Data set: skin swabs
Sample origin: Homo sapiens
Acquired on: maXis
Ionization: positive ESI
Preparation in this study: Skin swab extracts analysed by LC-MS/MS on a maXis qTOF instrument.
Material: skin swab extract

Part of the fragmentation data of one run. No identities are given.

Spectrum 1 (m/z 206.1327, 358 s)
170.117 100
188.128 83
76.074 62
159.968 59
126.088 41
189.128 40
190.130 36

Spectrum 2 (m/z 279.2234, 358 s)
163.148 100
243.208 53
261.224 53
209.148 50
233.270 46
210.156 31

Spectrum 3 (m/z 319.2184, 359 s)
273.220 100
255.210 59
165.125 27
191.143 21
274.224 17
253.198 17
217.160 15
256.212 15
301.213 15
245.227 12
203.145 11
149.095 11
163.149 8
95.084 8
317.208 7
302.218 7
192.148 7
173.130 7

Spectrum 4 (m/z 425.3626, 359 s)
322.310 100
323.314 20

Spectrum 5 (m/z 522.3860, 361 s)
240.231 100
478.371 22
241.236 19
479.373 5
494.398 4
212.240 3
372.306 2

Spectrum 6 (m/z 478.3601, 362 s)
240.232 100
434.348 13
241.235 13
212.238 5
450.382 3
435.349 3

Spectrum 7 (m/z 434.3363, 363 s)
240.232 100
241.233 13
390.316 6
393.155 6
228.123 5
284.191 3
87.045 3
242.235 3
229.139 3
309.162 3
355.281 3
323.270 3
395.740 3
407.349 3
195.183 3
381.240 3
253.212 3
240.277 3

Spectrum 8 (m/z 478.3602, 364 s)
240.232 100
349.661 10
450.375 10
254.246 9
241.237 9
412.177 8
101.095 8
177.112 8
328.288 8
177.035 7
175.111 7
383.158 7
173.144 7
280.205 7
212.244 6
293.240 6
434.364 6
330.088 6

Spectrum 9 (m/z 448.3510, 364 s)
254.247 100
255.250 16
404.341 2
406.350 2

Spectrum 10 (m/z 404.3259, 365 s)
254.248 100
255.250 16

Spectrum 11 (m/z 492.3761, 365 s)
254.247 100
255.250 19
448.360 5
212.238 3
449.362 2

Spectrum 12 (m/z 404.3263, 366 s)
254.248 100
255.251 17
402.715 3
157.067 3
365.201 2
256.263 2
347.065 2

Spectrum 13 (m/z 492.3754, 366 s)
254.247 100
255.252 21
448.363 11
472.351 10
227.200 9
183.179 8
178.012 6
127.146 6
425.192 6
256.156 6
316.177 5
450.208 5
489.363 5
359.165 5
165.085 5
312.956 5
472.114 5
169.034 5

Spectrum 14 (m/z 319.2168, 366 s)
273.218 100
263.166 69
301.212 23
217.159 22
275.230 19
123.112 19
215.185 18
264.180 16
303.236 16
177.127 16
193.122 15
212.112 15
110.101 13
173.134 13
199.145 13
291.241 13
159.122 12
151.117 12

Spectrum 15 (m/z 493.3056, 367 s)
254.245 100
431.045 48
275.185 45
324.115 38
355.286 37
377.267 37
191.164 36
417.153 36
381.167 34
275.206 34
287.092 33
277.058 30
255.253 29
347.157 29
167.064 29
173.129 29
190.091 27
490.306 27

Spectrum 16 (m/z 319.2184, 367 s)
273.219 100
301.217 92
257.219 62
263.162 47
123.114 41
255.213 38
317.210 37
151.114 36
105.070 34
179.105 31
274.226 29
201.158 28
179.043 27
302.216 26
195.101 24
109.101 23
303.231 22
200.148 21

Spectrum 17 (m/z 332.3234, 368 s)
212.237 100
119.083 93
295.240 44
229.120 40
245.204 37
199.161 36
137.093 35
244.092 31
116.950 30
204.103 29
131.084 28
213.122 25
230.126 22
297.236 22
241.185 21
330.251 16
161.127 9

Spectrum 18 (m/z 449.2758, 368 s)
254.246 100
321.231 58
177.112 43
161.127 41
171.186 39
185.106 36
238.131 35
232.995 33
411.214 29
447.284 29
244.080 27
391.175 27
181.084 26
371.218 26
255.248 25
121.098 25
392.133 24
415.296 24

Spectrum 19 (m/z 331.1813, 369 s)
203.108 100
243.139 88
285.182 66
224.119 40
295.036 40
312.197 38
225.122 37
161.061 35
187.147 29
244.184 27
255.216 27
91.052 26
151.054 26
287.181 25
292.165 25
240.256 24
230.108 24
210.101 23

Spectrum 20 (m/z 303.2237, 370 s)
193.123 100
257.227 42
147.120 26
201.163 20
258.228 16
179.106 15
135.117 13
259.240 13
215.177 12
267.212 11
187.159 10
96.922 9
245.155 9
181.133 9
261.178 9
93.067 8
194.123 8
188.159 7

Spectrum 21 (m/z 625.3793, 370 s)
421.230 100
133.089 91
622.029 76
343.227 74
623.039 61
623.388 54
525.354 51
622.447 46
331.954 44
193.114 40
297.180 39
442.306 38
603.303 37
540.009 35
199.126 35
375.197 32
246.158 31
477.988 30

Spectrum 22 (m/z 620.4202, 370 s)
603.415 100
472.365 54
277.216 36
221.147 23
604.407 23
266.927 20
117.095 19
303.225 19
267.954 19
558.053 17
167.999 17
175.097 16
321.236 16
337.306 16
618.712 15
618.372 15
240.234 15
265.161 15

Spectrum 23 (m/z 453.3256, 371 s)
205.158 100
373.201 95
453.321 94
227.200 65
177.108 63
451.344 58
329.185 53
216.199 49
247.206 48
141.091 48
147.103 46
451.308 46
331.221 45
451.772 42
225.123 41
89.057 39
189.156 38
219.174 36

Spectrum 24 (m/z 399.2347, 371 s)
319.284 100
151.097 36
320.290 26
299.159 25
119.085 11
397.340 10
199.078 9
124.091 9
199.062 8
296.290 7
259.205 7
151.118 7
311.185 6
227.912 5
379.338 5
151.074 5
300.163 5
319.227 5

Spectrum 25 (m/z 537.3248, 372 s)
227.202 100
171.098 68
221.146 65
227.221 61
241.125 56
534.369 49
107.070 47
229.216 47
362.228 46
99.083 43
304.148 43
117.072 43
199.105 41
405.241 40
432.109 39
231.168 38
143.105 38
229.113 37

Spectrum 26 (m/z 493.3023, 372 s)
227.199 100
133.085 14
228.204 12
128.108 12
331.283 12
437.191 11
465.213 11
484.292 11
221.143 11
195.149 11
322.721 10
254.250 10
279.200 10
421.222 9
205.142 9
418.173 8
307.676 8
311.201 8

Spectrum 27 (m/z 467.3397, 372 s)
451.361 100
421.223 92
385.291 64
341.261 51
189.162 51
177.117 48
227.201 48
387.193 41
215.183 39
289.129 39
342.276 39
371.164 39
407.089 35
242.099 35
245.182 35
167.102 34
200.169 33
331.294 32

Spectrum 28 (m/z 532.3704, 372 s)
515.354 100
177.111 71
277.219 55
133.088 51
530.360 44
227.197 35
516.355 32
495.354 32
529.348 31
151.056 30
383.162 30
121.065 29
372.242 29
337.149 28
401.172 28
493.314 28
145.126 27
243.108 25

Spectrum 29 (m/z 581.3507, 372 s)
89.059 100
227.198 69
327.202 63
375.199 59
133.087 54
188.109 53
145.122 48
579.332 47
177.113 46
258.147 44
388.330 43
443.204 41
271.230 37
215.196 36
234.199 36
237.156 36
279.123 35
102.065 34

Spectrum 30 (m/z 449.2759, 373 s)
227.197 100
205.144 19
133.087 13
147.113 11
183.176 11
440.769 10
85.101 10
186.101 10
251.121 10
165.119 10
129.049 9
177.109 9
287.250 9
89.063 9
442.204 9
252.931 9
263.188 9
91.053 9

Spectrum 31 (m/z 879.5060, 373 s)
658.898 100
464.254 99
747.459 85
227.195 76
309.666 75
876.554 73
398.223 66
429.114 65
679.345 65
363.325 64
228.200 61
243.108 56
421.236 53
229.201 52
444.326 52
350.181 49
863.466 49
435.212 48

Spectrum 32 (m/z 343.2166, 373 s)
325.209 100
326.220 53
111.114 40
131.087 38
341.263 35
296.294 33
341.212 33
205.109 33
309.235 28
165.166 26
308.268 25
251.138 21
325.242 18
201.158 8

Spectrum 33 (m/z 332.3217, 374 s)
119.085 100
212.235 40
213.246 13
214.254 11
296.177 10
190.941 9
276.204 8
154.928 8
287.193 8
239.163 8
205.105 8
235.209 7
247.072 6
307.208 6
313.265 5
284.798 5
260.145 4
137.008 3

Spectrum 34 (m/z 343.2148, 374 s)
325.215 100
326.215 17
145.063 16
229.208 14
303.235 11
324.261 10
248.176 10
123.119 9
200.148 9
251.142 8
341.259 8
327.209 8
209.097 8
201.090 7
153.164 7
305.239 7
341.218 7
240.233 7

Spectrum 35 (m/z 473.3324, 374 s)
227.199 100
269.154 38
471.342 36
378.333 33
377.321 30
228.208 23
465.315 22
433.163 22
426.155 21
435.160 21
419.333 19
89.059 19
211.932 18
287.172 18
210.114 18
157.102 18
408.139 17
455.341 17

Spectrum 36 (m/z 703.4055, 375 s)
234.157 100
266.148 95
228.114 93
695.449 93
191.123 91
567.297 87
133.090 84
289.211 84
332.292 79
339.159 79
527.220 79
177.115 78
193.057 78
283.133 76
577.421 75
273.182 74
575.408 69
325.224 69

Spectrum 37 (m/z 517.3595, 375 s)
227.197 100
515.369 49
139.110 42
177.107 41
421.360 39
404.231 38
110.040 34
277.221 33
508.340 31
471.031 30
221.146 30
253.202 29
309.200 29
269.070 28
355.734 27
471.358 26
514.352 26
127.143 24

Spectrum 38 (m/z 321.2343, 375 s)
303.233 100
321.237 92
257.231 47
275.240 46
133.103 26
177.136 26
193.125 25
109.103 24
319.231 23
106.076 22
202.167 21
171.977 21
303.283 21
148.121 20
274.213 20
201.162 18
304.250 18
258.222 18

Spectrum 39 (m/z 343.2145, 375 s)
325.213 100
326.215 11
341.263 10
326.249 10
327.105 6
105.075 6
240.244 5
257.149 5
267.225 5
326.372 5
163.073 5
303.227 5
90.067 4
195.128 4
223.168 4
301.257 4
325.265 4
193.160 4

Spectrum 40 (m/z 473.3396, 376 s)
473.346 100
227.201 47
133.087 14
471.310 8
323.211 7
228.203 7
456.373 6
135.120 6
471.339 6
121.101 6
125.096 5
185.136 5
217.102 5
367.131 5
177.111 5
166.088 5
408.155 5
231.209 5

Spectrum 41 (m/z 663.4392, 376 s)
343.224 100
344.225 42
325.212 40
661.404 24
326.213 12
339.157 12
661.898 11
660.394 11
340.174 10
384.256 9
149.021 9
366.255 9
243.155 8
227.125 8
309.130 8
505.795 8
233.191 7
367.172 7

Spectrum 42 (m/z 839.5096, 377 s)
836.590 100
228.210 89
837.489 67
227.201 61
163.104 39
827.387 36
528.349 34
727.949 34
255.223 33
537.326 33
531.251 33
551.299 33
518.294 32
519.266 32
444.065 32
465.980 31
339.175 31
837.537 31

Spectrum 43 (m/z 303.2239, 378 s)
257.224 100
143.082 92
93.069 90
202.076 85
163.149 81
243.188 77
139.109 72
109.099 63
179.127 60
94.073 59
227.183 59
263.196 58
202.163 57
149.126 56
247.210 56
174.133 55
221.096 55
212.222 50

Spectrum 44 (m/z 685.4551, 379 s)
227.201 100
683.431 21
228.203 11
359.280 5
133.086 5
265.169 4
221.137 4
177.113 2
243.117 2

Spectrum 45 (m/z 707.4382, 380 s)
705.482 100
383.203 63
705.434 44
247.199 32
133.083 31
103.080 29
221.142 29
384.207 28
129.089 28
292.234 27
336.092 25
287.141 24
705.345 24
291.235 24
624.354 24
274.229 23
256.230 22
698.406 21

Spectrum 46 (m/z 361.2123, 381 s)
185.080 100
129.018 47
259.154 40
260.157 8
186.084 8
139.003 5
111.007 5
130.022 5
157.011 4

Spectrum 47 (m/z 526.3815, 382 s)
227.199 100
509.366 24
228.202 12
133.086 7
510.378 6
518.331 5
523.598 3
177.110 3
455.760 3
127.146 3
89.059 2

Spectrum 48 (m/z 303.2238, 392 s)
301.214 100
173.132 86
255.209 44
133.100 40
159.118 30
256.214 23
109.101 20
134.106 16
160.121 15
193.122 15
257.223 14
174.134 13
179.109 12
284.205 9
147.115 7
148.119 7
200.153 6
131.086 6

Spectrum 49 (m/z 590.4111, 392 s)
573.398 100
247.206 37
133.088 35
574.406 21
291.230 20
165.091 19
177.112 18
447.261 12
588.400 12
221.125 8
273.217 7
121.066 7
175.104 6
529.365 6
209.113 5
163.113 5
173.200 5
184.045 5

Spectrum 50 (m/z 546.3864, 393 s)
529.375 100
291.236 33
530.376 25
133.087 20
543.372 18
121.064 17
531.389 14
544.380 12
165.089 11
403.237 11
228.124 10
335.259 8
177.114 8
328.694 8
221.151 7
159.137 7
113.071 7
247.213 7

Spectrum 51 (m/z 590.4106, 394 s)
573.397 100
291.234 42
574.399 31
209.120 25
133.084 24
177.112 24
248.205 20
588.398 19
165.093 18
292.243 17
447.253 16
89.058 15
175.099 14
163.110 13
221.136 13
121.064 12
247.204 11
283.174 10

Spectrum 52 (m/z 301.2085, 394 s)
211.202 100
173.131 79
185.134 67
285.244 64
159.111 34
97.060 31
217.164 30
131.081 29
133.085 29
167.142 28
225.144 27
82.946 25
174.135 25
241.163 24
123.115 21
132.892 20
193.126 20
283.206 18

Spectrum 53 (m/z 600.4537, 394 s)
415.252 100
133.084 73
597.380 57
89.058 39
416.256 30
598.393 24
417.259 22
583.444 22
371.223 19
90.068 17
177.112 17
292.908 15
177.145 15
303.100 14
437.238 14
134.088 13
449.271 13
173.107 13

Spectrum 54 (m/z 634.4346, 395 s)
617.432 100
291.230 84
618.435 59
133.086 52
89.054 35
247.202 32
137.093 29
147.078 28
353.242 27
309.192 27
219.100 27
589.396 27
426.284 24
477.303 24
632.421 23
549.299 23
129.103 22
377.067 22

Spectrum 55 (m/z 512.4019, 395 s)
327.201 100
133.086 27
328.205 23
509.334 19
177.111 13
495.385 11
283.176 9
89.059 9
496.398 8
510.277 5
510.387 5
83.086 5
320.182 5
239.135 4
293.189 4
484.104 4
103.074 4
357.175 4

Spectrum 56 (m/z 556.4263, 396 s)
371.226 100
553.356 67
177.109 57
372.230 24
553.321 21
554.478 18
89.060 16
140.070 15
554.333 15
545.373 14
155.097 14
263.147 13
539.473 13
228.112 13
191.111 13
221.136 13
256.221 12
385.201 11

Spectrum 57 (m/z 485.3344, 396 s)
359.205 100
133.084 26
442.381 26
423.368 18
465.374 17
116.080 17
466.389 17
121.074 15
177.114 15
321.257 14
113.962 13
445.274 13
220.206 13
89.088 13
247.200 12
229.211 12
318.723 12
483.334 11

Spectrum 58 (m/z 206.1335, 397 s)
76.076 100
170.115 69
188.124 52

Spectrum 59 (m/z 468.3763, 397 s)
283.174 100
133.085 43
284.180 30
285.179 15
395.302 14
239.152 13
101.057 12
221.143 12
177.107 12
99.116 11
89.062 11
143.081 11
117.095 10
437.237 10
186.201 10
363.309 10
466.256 9
451.371 9

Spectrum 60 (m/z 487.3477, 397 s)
359.209 100
485.290 95
485.350 69
103.073 64
133.085 48
294.210 36
165.125 30
89.059 29
407.185 29
215.196 28
485.253 26
291.228 26
320.164 26
273.233 25
290.162 25
386.192 25
245.193 23
147.100 23
